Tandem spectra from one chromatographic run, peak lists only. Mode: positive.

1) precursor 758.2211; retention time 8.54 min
strong (>30%): 758.2206
medium (5-30%): 281.0524 341.0208 429.0862 503.1089
weak (<5%): 147.0675 184.0732 207.0334 221.0867 248.9868 267.0040 295.0986 326.9651 355.0705 400.9851 415.0390 475.0139 563.0786

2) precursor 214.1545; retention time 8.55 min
strong (>30%): 113.0344 172.9874 197.1321 214.1528
medium (5-30%): 85.0400 89.1211 113.9514 155.0883
weak (<5%): 112.9691

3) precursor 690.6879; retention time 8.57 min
strong (>30%): 690.6827
medium (5-30%): 59.0630 632.6406
weak (<5%): 184.0691 282.2767 311.2637 369.3614 393.3378 575.5031 655.5685

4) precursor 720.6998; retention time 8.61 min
strong (>30%): 720.6927
medium (5-30%): 59.0629 579.5350
weak (<5%): 88.1123 100.1101 184.0737 313.1373 605.5406 619.6008 619.6257 619.6517 621.6268 632.6502 633.6434 644.6320 703.5770

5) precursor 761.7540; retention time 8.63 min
strong (>30%): 644.6314
medium (5-30%): 184.0737 264.2686 626.6254 662.6447 761.7529
weak (<5%): 185.0772 278.2859 310.3113 744.5560

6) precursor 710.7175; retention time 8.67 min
strong (>30%): 710.7158
medium (5-30%): 59.0640 74.0988 619.6241 637.6386
weak (<5%): 75.1025 88.1161 100.1126 250.2545 264.2672 418.3350 618.6155 636.6181 637.6179 650.4768 651.6530 675.5927 692.6569

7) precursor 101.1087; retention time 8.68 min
strong (>30%): 101.1108
medium (5-30%): 55.0572 56.0603 59.0634 84.0907
weak (<5%): 53.0399 54.0455 55.0722 60.0444 60.0825 83.0884

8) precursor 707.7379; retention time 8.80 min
strong (>30%): 608.6364 620.6378 707.7349
medium (5-30%): 88.1146 266.2835 590.6284 630.5355
weak (<5%): 184.0757 268.3044 354.3781 592.5759 602.6172 644.6365 647.5629 648.5438 662.6522 672.6147 690.5989

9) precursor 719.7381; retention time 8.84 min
strong (>30%): 620.6327 633.6351 651.6464 719.7298
medium (5-30%): 88.1123 184.0724 185.0720 264.2642 265.2740 266.2810 282.2784 283.2840 339.2841 340.2921 578.5217 602.6022 632.6318 702.5489

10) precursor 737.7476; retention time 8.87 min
strong (>30%): 88.1136 632.6346 737.7487
medium (5-30%): 264.2691 614.6246 650.6459
weak (<5%): 282.2806 638.6460

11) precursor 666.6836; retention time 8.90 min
strong (>30%): 666.6829
medium (5-30%): 59.0634 369.3515 631.5612 648.6597
weak (<5%): 100.1129 219.1833 264.2729 298.3118 311.2882 311.2997 551.5118 567.5797 575.5013 630.6411 631.5301 648.5825 648.6148

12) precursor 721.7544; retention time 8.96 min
strong (>30%): 88.1138 634.6506 721.7545
medium (5-30%): 616.6389
weak (<5%): 266.2846 284.2961 368.3896 397.2749 580.5378

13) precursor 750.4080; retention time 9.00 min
strong (>30%): 709.3787
medium (5-30%): 750.4109
weak (<5%): 617.1818

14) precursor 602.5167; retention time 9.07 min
strong (>30%): 88.1136 602.5151
medium (5-30%): 88.0775
weak (<5%): 252.2682 338.3127 525.2216 537.2535 555.2762 584.5853 585.4767

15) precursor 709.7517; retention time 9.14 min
strong (>30%): 88.1132 369.3523 370.3549 371.3595 372.3625 622.6492 646.6538 664.4521 674.6119
medium (5-30%): 59.0638 339.2896 340.2926 410.3776 429.3726 495.2692 608.3926 649.5986 692.6148

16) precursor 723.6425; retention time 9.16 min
strong (>30%): 723.6378
medium (5-30%): 59.0624 608.5736 663.4481
weak (<5%): 424.3715 495.2842 551.3358 580.5175 580.5383 607.4073 663.6523 664.4850 665.6464 680.6243 680.6520 681.6288 681.6407 688.6329

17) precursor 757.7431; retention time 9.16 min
strong (>30%): 100.1134 757.7440
weak (<5%): 55.0574 83.0872 337.2434 338.2465 697.5929

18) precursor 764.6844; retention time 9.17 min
strong (>30%): 764.6929
medium (5-30%): 100.1137 579.5366 682.6259 702.6057
weak (<5%): 102.1283 184.0733 343.2589 369.3553 422.3228 679.6138 680.6130 681.6233 704.5974 704.6243 746.6923 747.5546 747.6046

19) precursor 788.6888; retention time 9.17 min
strong (>30%): 184.0738 788.6835
medium (5-30%): 100.1139
weak (<5%): 185.0777 369.3545 687.5705 786.0929 786.1933

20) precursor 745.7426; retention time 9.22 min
strong (>30%): 88.0772 88.1136
weak (<5%): 70.0675 184.0711

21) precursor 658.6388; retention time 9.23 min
strong (>30%): 640.6288
medium (5-30%): 360.3519 658.6445

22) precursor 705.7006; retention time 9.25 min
strong (>30%): 705.7051
medium (5-30%): 184.0741 637.6572 664.5660 687.6761
weak (<5%): 100.1102 185.0762 319.3203 343.2446 369.3638 370.3627 607.4943 636.6523 640.6346 642.6252 664.5421 664.5986 669.6759

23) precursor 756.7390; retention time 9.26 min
strong (>30%): 337.2420 696.5878 756.7352
medium (5-30%): 100.1131 184.0725 264.2684 502.4945 644.5338
weak (<5%): 397.2913 416.3114 697.4686 739.5407

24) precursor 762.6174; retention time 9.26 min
strong (>30%): 184.0730 680.6208
medium (5-30%): 100.1124 185.0778 463.3810 465.3927 489.3882 491.4092 547.4724 573.4791 575.5048 579.5281 601.5186 745.6277
weak (<5%): 343.2580 545.4436 578.5294 663.4506

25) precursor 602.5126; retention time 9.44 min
strong (>30%): 88.1130 602.5160
medium (5-30%): 88.0790
weak (<5%): 88.0901

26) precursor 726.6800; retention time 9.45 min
strong (>30%): 726.6740
medium (5-30%): 88.1131
weak (<5%): 88.0773 325.3127 327.3199 336.1341 440.4162 441.2426 467.4229 481.4273 495.4355 509.4624 543.4948 667.4807 685.4333 708.6949 709.4879 709.5387

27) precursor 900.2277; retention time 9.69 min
strong (>30%): 900.2236
medium (5-30%): 595.7665 596.7746 597.7778 611.8775
weak (<5%): 100.1145 101.1186 578.5192 594.7581 594.7831 598.7995 600.5103 610.8703 612.8770 612.8911 812.6332 813.6273 840.0757

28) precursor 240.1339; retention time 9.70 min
strong (>30%): 127.0858 240.1352
medium (5-30%): 85.0418 149.0247 180.9793 198.0869 198.9997
weak (<5%): 85.0854 114.0298 155.1163 164.0879

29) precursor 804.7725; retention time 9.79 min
strong (>30%): 505.4248 575.5026 603.5337
medium (5-30%): 507.4415 522.5225 531.4404 533.4492 540.5367 547.4716 786.7670
weak (<5%): 264.2669 339.2896 530.5345 548.5357 549.4866 563.5029 577.5109 621.4852

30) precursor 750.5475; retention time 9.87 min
strong (>30%): 88.1132 750.5386
medium (5-30%): 100.1096 709.3728

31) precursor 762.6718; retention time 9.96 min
strong (>30%): 184.0736 762.6741
medium (5-30%): 100.1127
weak (<5%): 185.0770 186.0769 369.3405 369.3561 545.4564

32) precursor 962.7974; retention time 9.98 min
strong (>30%): 962.7957
medium (5-30%): 877.7160
weak (<5%): 59.0624 100.1126 647.5159 876.7045 902.7048 902.7289 927.8044 945.7479 945.7947 945.8277

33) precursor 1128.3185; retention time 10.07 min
strong (>30%): 1128.3182
medium (5-30%): 355.0710 429.0890
weak (<5%): 207.0352 221.0852 266.9966 281.0523 295.0999 341.0194 369.1259 415.0377 503.1061 577.1160 651.1376 1111.2532 1111.2910

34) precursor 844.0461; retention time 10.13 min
strong (>30%): 264.2661 266.2694 546.5762 578.5173 744.7295 826.7903

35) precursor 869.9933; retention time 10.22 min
strong (>30%): 113.0969 598.5901 782.5599 852.7907
medium (5-30%): 88.0779 88.1116 89.1186 100.1146 525.4745 551.5140 552.5105 553.5046 554.5055 572.5696 581.5480 757.7431 782.5846 851.8759

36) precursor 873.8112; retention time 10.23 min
strong (>30%): 573.4885 574.4918 575.5041 576.5070 577.5193 578.5229 599.5038 600.5073 856.7470
medium (5-30%): 261.2225 313.2751 339.2904 549.4885 550.4920 601.5194 602.5225 604.5388 838.7361

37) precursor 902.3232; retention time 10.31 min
strong (>30%): 578.5209 579.5274 580.5238 597.8593 602.5199 627.5157 628.5289 902.3271
medium (5-30%): 577.5100 601.5104 603.5275 604.5477 612.8734 613.8935 626.5184 884.7620 884.7941 885.7656

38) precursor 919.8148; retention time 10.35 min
strong (>30%): 613.8910 614.8956
medium (5-30%): 615.8993
weak (<5%): 612.8850

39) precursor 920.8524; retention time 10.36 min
strong (>30%): 614.8960 615.8991
medium (5-30%): 613.8934 616.9025 920.8455
weak (<5%): 88.1136

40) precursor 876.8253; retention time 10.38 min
strong (>30%): 575.5056 576.5085 577.5128 578.5237 579.5268 602.5241 603.5280 859.7690
medium (5-30%): 601.5214 604.5402 605.5432 841.7578
weak (<5%): 263.2390 264.2419 265.2516 313.2747 574.4914 873.9861

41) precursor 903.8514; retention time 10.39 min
strong (>30%): 602.5233 603.5277 604.5322 605.5423 606.5451 886.7865
medium (5-30%): 601.5176
weak (<5%): 577.5129 578.5212 579.5258 629.5443 630.5482 868.7746 900.9240

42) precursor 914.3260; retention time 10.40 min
strong (>30%): 609.8679 610.8746 611.8806 914.3278
medium (5-30%): 612.8865 613.8928
weak (<5%): 608.8611 614.8943

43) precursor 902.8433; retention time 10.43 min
strong (>30%): 601.5159 602.5240 603.5280 604.5389 605.5429 629.5434 885.7831
medium (5-30%): 576.5073 577.5178 578.5226 579.5267 599.5001 600.5061 606.5535 607.5555 627.5328 628.5392 867.7727

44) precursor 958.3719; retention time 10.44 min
strong (>30%): 905.7541 958.3687
medium (5-30%): 59.0628 88.1138 100.1116 601.5319
weak (<5%): 74.0967 83.0910 101.1166

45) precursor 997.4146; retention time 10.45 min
strong (>30%): 997.4105
medium (5-30%): 88.1133 100.1136
weak (<5%): 88.0772 89.1023 101.1147 102.1297 393.1676

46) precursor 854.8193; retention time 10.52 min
strong (>30%): 553.5093 554.5135 578.5203 579.5251 580.5275 581.5322
medium (5-30%): 552.5037 555.5154
weak (<5%): 551.5012 577.5145 582.5465 837.7695

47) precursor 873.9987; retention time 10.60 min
strong (>30%): 369.3534 574.4872 574.5904 575.5076 576.5081 599.4990 600.4981
medium (5-30%): 573.4852 576.4830 577.5316 600.5187 600.6056 601.5226 602.6000 602.6233 758.5540 856.7531 856.8454

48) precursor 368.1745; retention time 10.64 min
strong (>30%): 135.1184 161.1341 368.1729
medium (5-30%): 171.1166 175.1511 179.1807 215.1792 219.2166 273.2583 287.2868 307.9685

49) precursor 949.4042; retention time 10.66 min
strong (>30%): 644.9396 949.3991
medium (5-30%): 612.8829 613.8938 645.9448
weak (<5%): 601.4814 601.5309 603.5358 611.8743 614.8917 643.9175 643.9341

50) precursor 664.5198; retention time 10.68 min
strong (>30%): 369.3502
medium (5-30%): 367.3452 496.2683 552.3259 608.3850 608.3948 629.5347
weak (<5%): 147.1142 175.1444 287.2704

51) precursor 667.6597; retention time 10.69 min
strong (>30%): 369.3517 370.3553
weak (<5%): 135.1168 147.1171 161.1327 243.2107

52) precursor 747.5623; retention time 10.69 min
strong (>30%): 319.1940 747.5584
medium (5-30%): 369.3510 379.2188
weak (<5%): 135.1156 147.1175 149.1340 161.1302 175.1525 179.1797 184.0732 205.1986 229.1881 233.2222 245.2328 257.2301 271.2384 379.2827

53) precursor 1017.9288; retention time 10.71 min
strong (>30%): 369.3522 1017.9321
medium (5-30%): 959.7972
weak (<5%): 161.1316 189.1639 233.2233 243.2117 591.5297 647.5685 649.6058 667.5323 729.6534 737.6946 883.7620 918.8924 935.7812 957.7545 973.8051

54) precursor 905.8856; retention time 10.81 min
strong (>30%): 603.5338 604.5373 605.5492 606.5513
medium (5-30%): 578.5214 607.5644 608.5681 632.5684 888.8088
weak (<5%): 265.2531 576.5080 577.5193 580.5338 631.5666

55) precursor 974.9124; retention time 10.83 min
strong (>30%): 974.9017
medium (5-30%): 88.1132 873.7707
weak (<5%): 88.0792 100.1135 579.5380 580.5399 581.5240 872.7533 872.7825

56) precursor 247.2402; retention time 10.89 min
strong (>30%): 127.9556 169.9666 186.9938
medium (5-30%): 230.0217 247.2427
weak (<5%): 77.0387 85.9469 93.0689 107.0850 110.9570 113.9408 121.1043 128.9500 135.1184 145.9730 149.1335 230.1445

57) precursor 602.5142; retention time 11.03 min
strong (>30%): 88.1137 602.5161
medium (5-30%): 88.0777
weak (<5%): 217.1258

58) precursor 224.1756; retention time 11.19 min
strong (>30%): 163.9683 224.1755
medium (5-30%): 78.9550 119.9769 122.9423 123.0563 123.9632 140.0807 141.1444 149.0246 150.0289 151.9689 164.1167 164.9917 182.0905 182.1280 182.9765
weak (<5%): 141.1023

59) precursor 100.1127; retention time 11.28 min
strong (>30%): 55.0578 83.0874 100.1139
weak (<5%): 53.0419

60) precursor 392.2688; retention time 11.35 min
strong (>30%): 149.0232 150.0268
medium (5-30%): 167.0335 168.0377 280.1635 296.9152
weak (<5%): 71.0877 121.0291 271.9410 279.1605 286.8958 314.9245 331.9516

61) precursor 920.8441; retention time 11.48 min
strong (>30%): 623.5760 920.8394
medium (5-30%): 369.3511 647.5746
weak (<5%): 367.3369 621.5640 649.5927

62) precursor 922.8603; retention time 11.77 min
strong (>30%): 623.5746 649.5920 922.8573
medium (5-30%): 369.3516 651.6063
weak (<5%): 367.3387

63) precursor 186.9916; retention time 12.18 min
strong (>30%): 104.9936 127.9553 169.9673
medium (5-30%): 54.9393 85.9473 113.9435 128.9543 145.0983 145.9647
weak (<5%): 51.9453 67.9378 113.9812

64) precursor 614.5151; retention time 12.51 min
strong (>30%): 614.5143
medium (5-30%): 100.1131 281.0151 563.3444 579.3754
weak (<5%): 83.0871 238.9689 252.9840 266.9994 295.0324 309.0483 309.0777 549.3246 579.5287 597.3898 597.4211 597.4459 597.4739

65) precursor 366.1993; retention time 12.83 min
strong (>30%): 88.1133 279.0931 366.2001
medium (5-30%): 201.0467 223.1072
weak (<5%): 88.0769 296.9178

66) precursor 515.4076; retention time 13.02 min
strong (>30%): 143.0161 329.2121 437.2130 455.2237 515.4142
medium (5-30%): 88.1135 115.0207
weak (<5%): 55.0225 89.0076 100.1128 263.0595 413.2691

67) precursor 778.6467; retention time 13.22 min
strong (>30%): 743.6209 778.6556
medium (5-30%): 116.1438 221.0481 461.2948 473.3293 725.6146 761.6339
weak (<5%): 193.0172 209.0112 237.0429 489.3264 491.3376 713.5856 760.6388

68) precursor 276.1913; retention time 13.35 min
strong (>30%): 158.0118 234.1850
medium (5-30%): 98.9764 113.9504 128.9530 154.9782 155.9636 155.9787 161.0966 177.1253 178.1192 188.0759 215.9703 216.0549 216.1374 217.0494 217.1585 233.1893

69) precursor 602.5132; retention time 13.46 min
strong (>30%): 88.1131 602.5060
medium (5-30%): 88.0776 537.2560
weak (<5%): 100.1121 177.1061 217.1208 272.9346 284.9751 515.3099 519.2919 520.2629 525.2156 555.2691 585.3303

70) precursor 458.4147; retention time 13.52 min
strong (>30%): 88.1131 132.1402 398.2964 458.4165
medium (5-30%): 89.1158 100.1105 165.0891 375.2381 398.2568 441.2610
weak (<5%): 71.0840 102.1266 116.1430

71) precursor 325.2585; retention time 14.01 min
strong (>30%): 88.1135 264.9896
medium (5-30%): 84.0821 127.0867 205.0188 208.1683 222.9693 223.1082 223.9770 224.1109 224.1374 224.1764 238.1573 242.1479 242.1855 265.1618 266.1798 283.1790

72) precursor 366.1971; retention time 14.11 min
strong (>30%): 88.1136 279.0934
medium (5-30%): 201.0455 366.1982
weak (<5%): 223.1121 263.0161 296.9185 314.9225 331.9469 348.9822

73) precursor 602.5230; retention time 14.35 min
strong (>30%): 88.1134
medium (5-30%): 88.0767
weak (<5%): 555.2552

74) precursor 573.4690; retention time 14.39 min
strong (>30%): 573.4659
medium (5-30%): 59.0631 513.1826 513.1969 513.2481
weak (<5%): 261.1081 453.1848

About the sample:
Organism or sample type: Homo sapiens
Study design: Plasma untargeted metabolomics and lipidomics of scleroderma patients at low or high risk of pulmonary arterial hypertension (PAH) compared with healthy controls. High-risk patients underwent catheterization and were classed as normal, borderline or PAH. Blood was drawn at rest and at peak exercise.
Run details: method: reversed-phase LC-MS, positive mode, QTOF; treatment: peak exercise; clinical group: scleroderma with PAH; material: plasma
Title: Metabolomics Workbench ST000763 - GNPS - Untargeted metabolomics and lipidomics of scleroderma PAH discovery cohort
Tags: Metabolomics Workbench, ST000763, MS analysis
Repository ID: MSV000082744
